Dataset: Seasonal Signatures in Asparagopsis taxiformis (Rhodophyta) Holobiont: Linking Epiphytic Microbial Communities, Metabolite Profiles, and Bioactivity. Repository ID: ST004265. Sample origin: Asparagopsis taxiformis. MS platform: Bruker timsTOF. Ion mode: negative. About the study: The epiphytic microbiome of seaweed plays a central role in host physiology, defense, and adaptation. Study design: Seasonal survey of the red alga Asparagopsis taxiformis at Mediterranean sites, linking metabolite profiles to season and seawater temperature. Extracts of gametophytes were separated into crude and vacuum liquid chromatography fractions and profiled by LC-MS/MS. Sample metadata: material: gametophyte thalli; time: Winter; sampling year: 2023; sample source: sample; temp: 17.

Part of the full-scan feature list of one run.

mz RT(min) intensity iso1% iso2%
833.4967 11.29 3.5e3 - -
367.3006 11.29 3.4e3 - -
411.3486 11.29 2.4e3 - -
595.3849 11.29 2.0e3 - -
835.4995 11.29 1.8e3 - -
814.4632 11.31 2.5e3 - -
813.5374 11.31 2.0e3 - -
409.3693 11.31 2.0e3 - -
134.8952 11.31 1.6e3 - -
827.5583 11.31 1.5e3 - -
816.4624 11.31 1.3e3 - -
775.5916 11.34 4.8e3 - -
709.5055 11.34 3.0e3 51 -
353.3432 11.34 2.6e3 - -
594.4749 11.34 1.7e3 - -
672.2745 11.36 4.9e3 36 -
723.5192 11.36 2.2e3 - -
529.4636 11.36 2.1e3 - -
326.2709 11.36 1.8e3 - -
476.2763 11.38 2.3e3 - -
363.3274 11.40 5.1e3 33 -
496.2827 11.40 2.1e3 - -
391.0218 11.40 1.9e3 - -
666.3041 11.40 1.4e3 - -
516.2887 11.42 5.1e3 32 -
640.3032 11.42 3.0e3 - -
783.4818 11.44 3.0e3 54 52
696.4318 11.47 1.1e3 - -
719.4890 11.49 1.7e3 - -
782.5129 11.51 1.4e3 - -
425.3639 11.51 1.4e3 - -
640.4716 11.53 3.6e3 52 43
604.4958 11.53 2.8e3 - -
720.2963 11.53 1.9e3 - -
161.1007 11.54 1.6e3 - -
973.5666 11.58 3.9e3 65 55
695.4286 11.58 2.5e3 - -
170.8454 11.58 1.4e3 - -
154.9477 11.64 3.9e3 - -
172.9583 11.66 2.9e3 - -
240.9086 11.68 3.8e3 - -
318.8854 11.68 3.7e3 - -
382.8406 11.68 1.8e3 - -
174.9542 11.68 1.7e3 - -
234.9209 11.68 1.5e3 - -
376.8567 11.70 4.2e3 - -
378.8529 11.70 3.6e3 - -
176.9497 11.70 3.2e3 - -
316.8904 11.70 2.2e3 - -
374.8607 11.70 2.2e3 - -
100.9680 11.70 2.0e3 - -
156.9436 11.70 1.7e3 - -
298.8792 11.70 1.5e3 - -
380.8481 11.70 1.2e3 - -
239.9120 11.71 2.6e3 - -
384.8356 11.71 1.9e3 - -
320.8816 11.71 1.9e3 - -
178.9456 11.73 4.3e3 - -
180.9412 11.73 3.1e3 - -
314.8946 11.73 1.8e3 - -
121.0296 11.73 1.4e3 - -
134.8949 11.75 2.3e3 - -
841.4824 11.77 2.7e3 - -
134.9734 11.77 2.3e3 - -
174.8414 11.78 1.2e3 - -
805.5065 11.80 1.5e3 - -
156.9553 11.80 1.4e3 - -
840.4784 11.82 5.0e3 - -
611.4094 11.82 1.6e3 - -
188.9059 11.84 1.9e3 - -
410.8243 11.85 1.1e3 - -
286.8914 11.87 3.7e3 - -
180.9267 11.87 2.2e3 - -
354.8606 11.87 1.8e3 - -
408.8299 11.89 1.1e3 - -
118.9520 11.91 4.8e3 - -
246.8988 11.91 4.5e3 - -
288.8888 11.91 1.6e3 - -
116.9727 11.93 2.4e3 - -
120.9490 11.95 1.7e3 - -
498.8216 11.95 1.5e3 - -
248.8960 11.95 1.4e3 - -
352.8634 11.97 4.8e3 - -
392.8572 11.97 3.6e3 - -
575.4330 11.97 1.4e3 - -
458.8289 11.99 2.6e3 - -
240.8712 12.04 1.1e3 - -
540.8211 12.07 2.3e3 - -
734.7365 12.07 2.0e3 - -
145.9711 12.07 1.6e3 - -
434.8554 12.09 4.0e3 - -
310.8786 12.09 3.9e3 - -
646.7869 12.09 1.9e3 - -
758.7536 12.09 1.5e3 - -
864.7164 12.09 1.3e3 - -
416.9001 12.11 3.5e3 - -
562.8010 12.11 2.7e3 - -
840.7007 12.11 2.3e3 - -
679.7722 12.11 2.1e3 - -
652.7905 12.11 1.9e3 - -
746.7478 12.11 1.9e3 - -
694.7621 12.11 1.6e3 - -
184.9684 12.11 1.6e3 - -
556.7979 12.11 1.4e3 - -
852.7167 12.11 1.4e3 - -
668.7722 12.11 1.4e3 - -
361.8837 12.11 1.4e3 - -
117.9288 12.13 4.6e3 - -
384.8773 12.13 4.5e3 - -
270.9432 12.13 2.9e3 - -
587.8000 12.13 2.8e3 - -
428.8567 12.13 2.0e3 - -
351.8912 12.13 1.8e3 - -
593.8073 12.13 1.5e3 - -
118.9272 12.13 1.3e3 - -
450.8343 12.13 1.2e3 - -
456.8358 12.15 4.6e3 - -
140.9784 12.15 3.8e3 - -
930.6911 12.15 2.9e3 - -
628.7720 12.15 2.6e3 - -
609.7903 12.15 1.9e3 - -
362.8906 12.15 1.4e3 - -
414.8642 12.15 1.3e3 - -
522.8074 12.17 2.7e3 - -
771.7453 12.17 2.2e3 - -
482.8720 12.17 2.1e3 - -
246.9431 12.17 2.1e3 - -
401.3714 12.17 2.1e3 - -
567.8030 12.17 1.8e3 - -
368.3851 12.17 1.7e3 - -
520.8278 12.17 1.4e3 - -
613.2999 12.17 1.1e3 - -
640.7825 12.19 3.8e3 - -
620.7866 12.19 3.3e3 - -
673.7686 12.19 2.7e3 - -
726.7499 12.19 2.3e3 - -
626.7920 12.19 1.9e3 - -
573.8091 12.19 1.8e3 - -
791.7415 12.19 1.7e3 - -
732.7550 12.19 1.7e3 - -
331.8953 12.19 1.6e3 - -
348.3888 12.19 1.6e3 - -
682.7720 12.19 1.5e3 - -
648.7700 12.19 1.5e3 - -
779.7327 12.19 1.5e3 - -
314.9015 12.19 1.4e3 - -
735.7546 12.19 1.4e3 - -
375.8709 12.21 4.2e3 - -
310.9358 12.21 3.2e3 - -
738.7594 12.21 2.9e3 - -
662.7721 12.21 2.2e3 - -
596.7862 12.21 1.6e3 - -
715.7563 12.21 1.6e3 - -
534.8176 12.21 1.5e3 - -
526.8309 12.21 1.5e3 - -
740.7422 12.21 1.4e3 - -
376.9076 12.22 4.2e3 - -
160.9499 12.22 2.3e3 - -
373.8862 12.22 2.3e3 - -
425.8488 12.22 2.2e3 - -
474.8490 12.22 1.8e3 - -
408.8564 12.24 5.0e3 - -
693.7645 12.24 2.3e3 - -
588.7965 12.24 1.6e3 - -
768.7379 12.24 1.6e3 - -
785.7371 12.24 1.3e3 - -
559.8167 12.26 4.3e3 - -
685.7773 12.26 3.8e3 - -
355.8743 12.26 3.3e3 - -
376.8893 12.26 1.8e3 - -
303.9098 12.26 1.7e3 - -
244.8754 12.26 1.6e3 - -
295.9077 12.26 1.3e3 - -
417.8613 12.28 4.0e3 - -
629.7895 12.28 1.9e3 - -
608.7930 12.29 1.3e3 - -
638.7735 12.29 1.3e3 - -
162.9605 12.31 4.2e3 - -
114.9344 12.31 2.2e3 - -
381.8745 12.31 2.2e3 - -
348.8892 12.31 2.0e3 - -
641.7793 12.31 1.8e3 - -
402.8715 12.31 1.5e3 - -
637.7785 12.31 1.5e3 - -
478.8314 12.31 1.5e3 - -
195.9064 12.33 2.0e3 - -
576.8066 12.33 1.8e3 - -
372.8668 12.33 1.4e3 - -
116.9602 12.33 1.3e3 - -
630.7862 12.33 1.2e3 - -
470.8409 12.34 2.1e3 - -
376.8671 12.34 1.5e3 - -
204.9712 12.36 2.2e3 - -
178.9634 12.36 2.0e3 - -
396.8626 12.36 1.6e3 - -
429.8486 12.36 1.5e3 - -
166.9577 12.38 2.5e3 - -
436.8434 12.40 2.3e3 - -
291.8967 12.40 1.9e3 - -
556.8027 12.40 1.8e3 - -
523.8234 12.40 1.6e3 - -
564.7934 12.41 2.0e3 - -
584.7948 12.41 1.3e3 - -
397.8611 12.43 1.8e3 - -
449.8451 12.43 1.5e3 - -
670.7593 12.45 1.5e3 - -
176.8959 12.45 1.3e3 - -
662.7670 12.45 1.3e3 - -
450.8395 12.48 1.9e3 - -
311.8938 12.48 1.7e3 - -
370.8736 12.50 2.3e3 - -
330.8805 12.52 1.7e3 - -
402.8669 12.53 1.7e3 - -
142.9965 12.55 2.2e3 - -
272.8842 12.55 1.8e3 - -
344.8786 12.60 1.7e3 - -
264.9092 12.62 2.6e3 - -
224.9164 12.64 2.2e3 - -
176.8957 12.64 1.5e3 - -
304.9024 12.64 1.4e3 - -
426.8420 12.69 1.3e3 - -
260.8928 12.86 1.4e3 - -
154.9476 12.93 1.7e3 - -
176.9364 13.00 1.5e3 - -
141.0173 13.06 4.9e3 - -
452.8144 13.18 1.4e3 - -
217.0036 13.24 4.2e3 - -
264.9266 13.24 1.3e3 - -
346.8474 13.34 1.4e3 - -
436.8438 13.36 1.1e3 - -
330.8792 13.39 1.6e3 - -
264.9262 13.41 1.3e3 - -
341.8699 13.44 1.3e3 - -
288.8879 13.48 4.1e3 - -
291.8969 13.48 2.7e3 - -
410.8267 13.49 1.4e3 - -
417.8580 13.53 2.3e3 - -
306.8982 13.53 1.9e3 - -
116.9508 13.53 1.7e3 - -
452.8139 13.53 1.5e3 - -
540.8137 13.53 1.3e3 - -
520.8155 13.53 1.3e3 - -
311.8931 13.54 2.0e3 - -
264.9263 13.54 1.3e3 - -
364.8751 13.56 2.6e3 - -
361.8686 13.56 1.8e3 - -
308.8855 13.56 1.6e3 - -
414.8497 13.56 1.4e3 - -
467.8330 13.56 1.2e3 - -
344.8788 13.58 2.5e3 - -
450.8400 13.58 1.5e3 - -
606.7819 13.58 1.5e3 - -
500.8166 13.60 2.8e3 - -
425.8449 13.60 1.4e3 - -
456.8356 13.61 2.5e3 - -
347.8876 13.61 2.3e3 - -
156.9436 13.61 2.3e3 - -
372.8634 13.61 1.6e3 - -
458.8295 13.61 1.5e3 - -
450.8209 13.61 1.3e3 - -
310.8787 13.63 4.1e3 - -
367.8837 13.63 2.0e3 - -
262.9084 13.63 1.8e3 - -
416.8430 13.65 3.3e3 - -
397.8612 13.65 2.4e3 - -
612.7979 13.65 1.9e3 - -
440.8615 13.67 4.9e3 - -
144.9652 13.67 3.9e3 - -
310.9358 13.67 1.9e3 - -
718.3172 13.67 1.6e3 - -
299.0456 13.69 2.6e3 - -
350.8714 13.70 4.4e3 - -
301.0530 13.70 4.4e3 - -
407.0173 13.70 2.1e3 - -
512.9814 13.70 1.9e3 - -
343.0641 13.70 1.3e3 - -
221.0677 13.73 4.8e3 - -
341.0455 13.73 1.7e3 - -
118.9519 13.73 1.6e3 - -
182.9891 13.77 3.7e3 - -
410.8258 13.79 1.4e3 - -
184.9688 13.81 1.4e3 - -
204.9138 13.82 4.0e3 - -
506.8335 13.82 3.2e3 - -
546.8260 13.82 1.2e3 - -
244.9066 13.86 3.2e3 - -
166.9578 13.86 2.0e3 - -
244.8755 13.88 2.0e3 - -
209.1550 13.91 2.6e3 - -
255.2334 13.93 1.6e3 - -
352.8643 13.95 2.7e3 - -
114.9343 13.95 1.5e3 - -
206.1555 13.98 2.9e3 - -
311.1698 14.00 3.2e3 - -
171.1396 14.00 2.3e3 - -
138.9107 14.02 1.4e3 - -
305.2162 14.03 3.8e3 - -
325.1851 14.07 3.6e3 - -
286.8914 14.07 2.0e3 - -
937.5899 14.10 1.2e3 - -
339.2008 14.14 2.8e3 - -
261.0604 14.19 1.5e3 - -
473.2836 14.20 3.0e3 - -
443.1424 14.22 1.8e3 - -
997.6113 14.22 1.3e3 - -
180.9267 14.24 1.5e3 - -
221.0675 14.26 1.5e3 - -
635.4532 14.29 1.8e3 - -
577.4851 14.31 2.4e3 - -
199.1708 14.32 4.4e3 - -
367.1650 14.32 1.6e3 - -
343.2678 14.34 1.8e3 - -
419.1525 14.36 1.9e3 - -
469.2397 14.36 1.7e3 - -
327.1804 14.36 1.6e3 - -
172.8434 14.38 2.1e3 - -
468.2894 14.38 1.8e3 - -
449.2952 14.38 1.6e3 - -
100.9337 14.38 1.2e3 - -
366.1663 14.39 2.4e3 - -
475.3872 14.39 1.4e3 - -
804.5012 14.41 3.1e3 52 -
312.2918 14.41 2.2e3 - -
636.5219 14.41 2.1e3 - -
701.5950 14.41 1.7e3 - -
170.8454 14.41 1.2e3 - -
225.1866 14.43 3.0e3 - -
747.5063 14.43 2.2e3 - -
240.0794 14.43 1.4e3 - -
116.9627 14.43 1.2e3 - -
807.5266 14.44 3.9e3 56 -
672.4988 14.44 2.4e3 - -
467.2322 14.44 2.2e3 - -
520.3949 14.44 1.4e3 - -
467.2873 14.46 4.7e3 - -
306.2001 14.46 4.4e3 - -
307.1957 14.46 1.8e3 - -
534.3548 14.46 1.2e3 - -
519.3920 14.49 2.8e3 - -
453.2715 14.49 2.2e3 - -
677.5505 14.49 1.8e3 - -
213.1863 14.49 1.8e3 - -
409.2658 14.51 2.8e3 - -
375.2945 14.51 2.6e3 - -
156.9553 14.51 1.6e3 - -
326.3152 14.53 3.3e3 - -
841.4817 14.53 2.0e3 - -
864.5229 14.53 1.6e3 - -
719.3190 14.53 1.4e3 - -
587.3401 14.53 1.4e3 - -
445.2402 14.55 3.7e3 - -
533.3528 14.55 2.8e3 - -
429.2481 14.56 2.9e3 - -
444.2450 14.56 2.8e3 - -
534.4097 14.56 2.0e3 - -
842.4786 14.56 1.8e3 - -
641.5737 14.56 1.6e3 - -
114.9344 14.56 1.5e3 - -
172.9584 14.62 2.3e3 - -
690.2838 14.63 1.2e3 - -
239.2024 14.65 3.2e3 - -
840.4783 14.67 3.8e3 - -
134.8949 14.67 1.4e3 - -
351.3274 14.69 4.7e3 27 -
154.9477 14.69 2.6e3 - -
884.5619 14.69 2.2e3 - -
757.5103 14.69 1.4e3 - -
221.0673 14.71 1.4e3 - -
859.5132 14.71 1.3e3 - -
697.4904 14.72 1.3e3 - -
883.5575 14.74 3.7e3 - -
845.5186 14.76 1.4e3 - -
824.5406 14.82 1.4e3 - -
